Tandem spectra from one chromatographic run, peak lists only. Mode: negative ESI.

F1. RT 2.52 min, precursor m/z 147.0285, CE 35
-----
- 147.028 (1000)
- 87.007 (878)
- 85.028 (724)
- 59.012 (691)
-----

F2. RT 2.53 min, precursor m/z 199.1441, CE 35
-----
- 181.133 (1000)
- 128.995 (933)
- 68.994 (267)
- 58.992 (185)
- 146.986 (157)
- 135.044 (45)
- 182.136 (32)
- 130.991 (27)
- 129.999 (24)
- 139.112 (24)
- 199.145 (23)
-----

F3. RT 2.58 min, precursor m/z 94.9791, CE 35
-----
- 76.969 (1000)
- 94.979 (771)
-----

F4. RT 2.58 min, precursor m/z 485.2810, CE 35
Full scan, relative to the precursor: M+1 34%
-----
- 485.281 (1000)
- 53.921 (50)
- 53.919 (11)
- 242.982 (8)
-----

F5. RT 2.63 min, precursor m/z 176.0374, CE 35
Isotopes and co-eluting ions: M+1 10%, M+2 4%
-----
- 98.023 (1000)
- 128.034 (567)
- 84.044 (459)
- 176.037 (266)
- 132.047 (48)
- 130.110 (47)
- 150.022 (36)
- 57.053 (30)
-----

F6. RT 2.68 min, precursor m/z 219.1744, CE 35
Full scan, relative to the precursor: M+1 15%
-----
- 219.175 (1000)
- 219.093 (11)
- 219.219 (10)
- 219.267 (10)
- 219.115 (6)
-----

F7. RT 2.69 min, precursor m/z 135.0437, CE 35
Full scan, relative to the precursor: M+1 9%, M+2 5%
-----
- 109.941 (1000)
- 135.043 (511)
- 79.956 (183)
- 90.970 (180)
- 94.979 (77)
- 75.007 (61)
- 108.021 (57)
- 90.932 (52)
-----

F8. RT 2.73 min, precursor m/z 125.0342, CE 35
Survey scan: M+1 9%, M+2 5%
-----
- 125.034 (1000)
- 83.990 (102)
- 96.959 (59)
- 81.033 (48)
- 70.974 (44)
- 69.896 (42)
-----

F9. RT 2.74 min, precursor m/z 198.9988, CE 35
-----
- 128.995 (1000)
- 181.133 (400)
- 68.994 (276)
- 58.992 (204)
- 146.986 (153)
- 57.974 (69)
- 180.942 (30)
- 130.991 (24)
-----

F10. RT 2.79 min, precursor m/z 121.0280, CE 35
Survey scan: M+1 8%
-----
- 121.028 (1000)
- 93.033 (66)
- 108.020 (16)
- 51.958 (14)
-----

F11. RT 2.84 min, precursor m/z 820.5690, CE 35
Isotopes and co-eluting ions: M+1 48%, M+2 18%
-----
- 281.248 (1000)
- 255.232 (996)
- 124.999 (479)
- 78.958 (213)
- 152.995 (93)
- 179.010 (67)
- 253.217 (58)
- 163.015 (52)
- 195.138 (29)
- 283.263 (27)
- 122.984 (22)
- 127.075 (21)
-----

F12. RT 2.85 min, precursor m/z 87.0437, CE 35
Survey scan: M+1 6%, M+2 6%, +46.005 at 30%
-----
- 87.044 (1000)
- 80.776 (26)
- 59.882 (25)
- 73.510 (22)
- 52.730 (22)
-----

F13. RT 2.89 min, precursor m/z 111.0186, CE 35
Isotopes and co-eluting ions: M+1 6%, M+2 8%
-----
- 111.019 (1000)
- 83.012 (106)
- 68.314 (47)
- 96.324 (41)
- 59.440 (39)
- 67.249 (39)
- 51.812 (39)
- 91.575 (39)
- 92.518 (39)
- 55.176 (37)
- 87.778 (37)
- 82.341 (36)
- 54.321 (33)
-----

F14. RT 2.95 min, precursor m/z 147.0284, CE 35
-----
- 147.028 (1000)
- 87.007 (663)
- 85.028 (492)
- 122.976 (379)
- 59.012 (357)
-----

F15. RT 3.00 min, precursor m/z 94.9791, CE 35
-----
- 76.969 (1000)
- 94.979 (735)
-----

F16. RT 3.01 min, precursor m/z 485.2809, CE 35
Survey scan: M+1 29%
-----
- 485.281 (1000)
- 53.921 (52)
- 53.919 (11)
- 78.958 (7)
-----

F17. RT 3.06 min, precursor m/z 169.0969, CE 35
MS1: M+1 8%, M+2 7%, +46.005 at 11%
-----
- 169.097 (1000)
- 150.987 (101)
- 71.012 (64)
- 125.096 (64)
- 96.959 (60)
- 104.092 (32)
- 142.984 (30)
- 151.986 (28)
-----

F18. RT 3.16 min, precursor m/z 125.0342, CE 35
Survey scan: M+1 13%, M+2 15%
-----
- 125.035 (1000)
- 96.086 (173)
- 84.889 (170)
- 95.952 (154)
- 88.082 (146)
-----

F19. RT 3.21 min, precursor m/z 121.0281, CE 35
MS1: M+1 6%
-----
- 121.028 (1000)
- 93.033 (72)
- 108.020 (17)
- 89.431 (16)
- 118.776 (15)
- 76.683 (14)
- 59.434 (13)
-----

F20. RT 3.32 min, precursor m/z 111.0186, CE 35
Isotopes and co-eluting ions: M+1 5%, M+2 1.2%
-----
- 111.019 (1000)
- 83.012 (20)
- 66.055 (6)
- 54.995 (6)
-----

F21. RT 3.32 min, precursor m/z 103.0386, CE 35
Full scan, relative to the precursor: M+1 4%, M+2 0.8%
-----
- 103.039 (1000)
- 57.033 (438)
- 60.008 (120)
- 59.012 (46)
- 101.023 (23)
- 85.028 (17)
- 59.024 (14)
- 59.049 (12)
- 66.891 (10)
-----

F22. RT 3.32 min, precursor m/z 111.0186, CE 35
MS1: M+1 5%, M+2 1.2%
-----
- 68.994 (1000)
- 69.033 (97)
- 58.218 (74)
- 66.797 (64)
- 57.795 (63)
- 75.585 (58)
- 63.054 (55)
-----

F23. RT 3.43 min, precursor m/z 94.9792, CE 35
-----
- 76.969 (1000)
- 94.979 (688)
-----

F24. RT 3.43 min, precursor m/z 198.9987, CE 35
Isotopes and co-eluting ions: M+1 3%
-----
- 128.995 (1000)
- 68.994 (240)
- 58.992 (204)
- 146.986 (176)
- 181.134 (56)
- 180.942 (24)
-----

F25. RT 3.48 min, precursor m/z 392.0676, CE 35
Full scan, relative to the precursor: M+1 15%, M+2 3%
-----
- 88.039 (1000)
- 218.103 (556)
- 146.081 (389)
- 71.012 (69)
- 166.053 (46)
- 198.952 (24)
-----

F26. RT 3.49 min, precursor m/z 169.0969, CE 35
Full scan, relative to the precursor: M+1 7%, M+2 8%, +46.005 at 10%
-----
- 169.097 (1000)
- 71.012 (84)
- 125.096 (72)
- 123.055 (61)
- 102.096 (34)
-----

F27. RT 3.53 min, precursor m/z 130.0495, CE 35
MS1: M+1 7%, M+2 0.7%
-----
- 88.039 (1000)
- 130.049 (116)
- 89.042 (26)
- 86.023 (24)
-----

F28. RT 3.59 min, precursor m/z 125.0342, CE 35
-----
- 125.034 (1000)
- 103.379 (607)
- 67.987 (402)
-----

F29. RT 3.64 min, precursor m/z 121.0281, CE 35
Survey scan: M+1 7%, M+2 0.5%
-----
- 121.028 (1000)
- 93.033 (107)
- 94.992 (25)
- 108.020 (22)
-----

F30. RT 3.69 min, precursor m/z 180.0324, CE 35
-----
- 163.039 (1000)
- 151.015 (624)
- 135.044 (533)
- 119.049 (447)
- 62.963 (284)
- 72.992 (252)
- 108.044 (192)
- 157.986 (63)
- 136.179 (62)
- 161.833 (59)
-----

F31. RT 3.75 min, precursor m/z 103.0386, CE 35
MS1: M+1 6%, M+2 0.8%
-----
- 59.012 (1000)
- 103.039 (1000)
- 57.033 (476)
- 60.008 (325)
- 59.049 (28)
- 101.023 (27)
- 85.028 (22)
-----

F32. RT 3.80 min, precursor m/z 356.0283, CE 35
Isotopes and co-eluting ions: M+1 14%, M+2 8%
-----
- 166.017 (1000)
- 79.956 (31)
-----

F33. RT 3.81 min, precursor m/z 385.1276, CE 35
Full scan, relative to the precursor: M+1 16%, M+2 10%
-----
- 166.017 (1000)
- 79.956 (40)
- 106.979 (20)
-----

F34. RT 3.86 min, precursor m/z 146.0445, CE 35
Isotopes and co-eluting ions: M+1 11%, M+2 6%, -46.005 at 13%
-----
- 85.028 (1000)
- 59.012 (832)
- 70.028 (663)
- 87.007 (589)
- 71.013 (427)
- 61.002 (278)
- 52.074 (244)
-----

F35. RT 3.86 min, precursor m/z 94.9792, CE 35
-----
- 76.969 (1000)
- 94.979 (597)
-----

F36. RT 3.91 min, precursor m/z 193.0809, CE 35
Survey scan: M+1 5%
-----
- 149.055 (1000)
- 105.065 (552)
- 74.023 (119)
- 59.032 (88)
- 115.049 (79)
- 193.082 (77)
- 113.033 (59)
- 92.033 (56)
- 131.044 (52)
- 87.054 (34)
- 75.909 (30)
- 103.049 (28)
- 131.024 (24)
- 169.210 (23)
- 53.982 (22)
-----

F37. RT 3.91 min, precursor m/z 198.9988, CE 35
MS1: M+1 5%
-----
- 128.995 (1000)
- 68.994 (278)
- 58.992 (200)
- 146.986 (139)
- 141.030 (34)
- 181.134 (31)
- 124.006 (29)
- 180.943 (29)
-----

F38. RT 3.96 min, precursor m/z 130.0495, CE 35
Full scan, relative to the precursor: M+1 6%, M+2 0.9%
-----
- 88.039 (1000)
- 130.049 (144)
- 58.028 (132)
- 89.042 (26)
- 88.062 (22)
-----

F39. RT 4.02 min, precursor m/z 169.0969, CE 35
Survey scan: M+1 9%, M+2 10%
-----
- 169.097 (1000)
- 81.951 (126)
- 125.095 (126)
- 108.975 (74)
- 71.012 (64)
- 123.055 (48)
- 79.956 (41)
- 142.121 (39)
- 75.965 (36)
- 73.011 (34)
- 65.901 (32)
-----

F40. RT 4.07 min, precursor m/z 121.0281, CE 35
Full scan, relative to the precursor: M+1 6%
-----
- 121.028 (1000)
- 93.033 (111)
- 94.992 (45)
- 79.956 (31)
- 88.936 (23)
-----

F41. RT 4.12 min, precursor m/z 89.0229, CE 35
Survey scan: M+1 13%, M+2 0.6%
-----
- 89.023 (1000)
- 71.012 (28)
- 87.007 (19)
-----

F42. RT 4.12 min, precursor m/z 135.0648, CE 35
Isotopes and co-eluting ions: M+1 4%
-----
- 87.044 (1000)
- 109.941 (285)
- 85.028 (164)
- 135.065 (136)
- 69.033 (106)
- 71.012 (82)
- 90.970 (71)
- 55.018 (54)
- 75.008 (35)
- 88.047 (27)
- 94.979 (25)
- 92.024 (21)
-----

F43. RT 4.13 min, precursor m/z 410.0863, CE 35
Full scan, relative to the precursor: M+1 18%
-----
- 166.017 (1000)
- 164.070 (74)
- 79.956 (38)
- 106.979 (24)
- 166.054 (21)
-----

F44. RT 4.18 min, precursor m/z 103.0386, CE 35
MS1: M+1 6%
-----
- 73.028 (1000)
- 59.012 (389)
- 103.039 (302)
- 60.008 (63)
- 57.033 (58)
-----

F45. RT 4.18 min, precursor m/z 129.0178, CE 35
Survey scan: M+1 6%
-----
- 58.992 (1000)
- 88.039 (838)
- 68.994 (834)
- 67.017 (489)
- 57.033 (279)
- 58.028 (228)
- 85.028 (195)
- 129.017 (75)
- 89.023 (46)
- 67.073 (30)
-----

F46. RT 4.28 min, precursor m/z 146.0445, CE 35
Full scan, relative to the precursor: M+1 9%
-----
- 146.044 (1000)
- 102.055 (950)
- 74.023 (371)
- 58.029 (264)
- 84.044 (237)
- 59.012 (160)
- 87.007 (113)
- 85.028 (85)
- 71.012 (82)
- 103.058 (76)
- 96.124 (56)
- 55.971 (52)
- 78.039 (44)
-----

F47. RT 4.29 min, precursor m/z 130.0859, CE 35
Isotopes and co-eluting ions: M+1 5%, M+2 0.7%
-----
- 130.086 (1000)
- 88.039 (58)
- 58.028 (21)
- 84.080 (7)
-----

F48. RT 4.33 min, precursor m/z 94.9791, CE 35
-----
- 76.969 (1000)
- 94.979 (562)
-----

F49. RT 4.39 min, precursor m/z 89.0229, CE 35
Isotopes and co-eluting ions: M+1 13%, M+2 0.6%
-----
- 59.012 (1000)
- 73.019 (660)
- 74.989 (297)
- 74.022 (271)
- 72.992 (152)
- 58.005 (107)
- 66.016 (102)
- 80.098 (91)
-----

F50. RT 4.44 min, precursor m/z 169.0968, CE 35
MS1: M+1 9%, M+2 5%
-----
- 169.097 (1000)
- 130.086 (204)
- 71.012 (86)
- 94.979 (60)
- 125.096 (54)
- 147.826 (25)
- 79.956 (24)
- 97.964 (22)
-----

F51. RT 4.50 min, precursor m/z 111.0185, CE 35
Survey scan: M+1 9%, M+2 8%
-----
- 68.994 (1000)
- 85.028 (128)
- 78.029 (90)
- 69.033 (81)
-----

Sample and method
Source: Mus musculus
Mass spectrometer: Thermo Q Exactive Orbitrap
Preparation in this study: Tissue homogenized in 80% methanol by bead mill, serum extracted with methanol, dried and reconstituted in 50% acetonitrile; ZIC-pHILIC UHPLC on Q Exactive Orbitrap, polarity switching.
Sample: time: embryonic day 15; material: fetal brain; genotype: wild type dam; health: normal pregnancy (euglycemic); treatment: 13C-glucose infusion of dam for 3 hours
Study: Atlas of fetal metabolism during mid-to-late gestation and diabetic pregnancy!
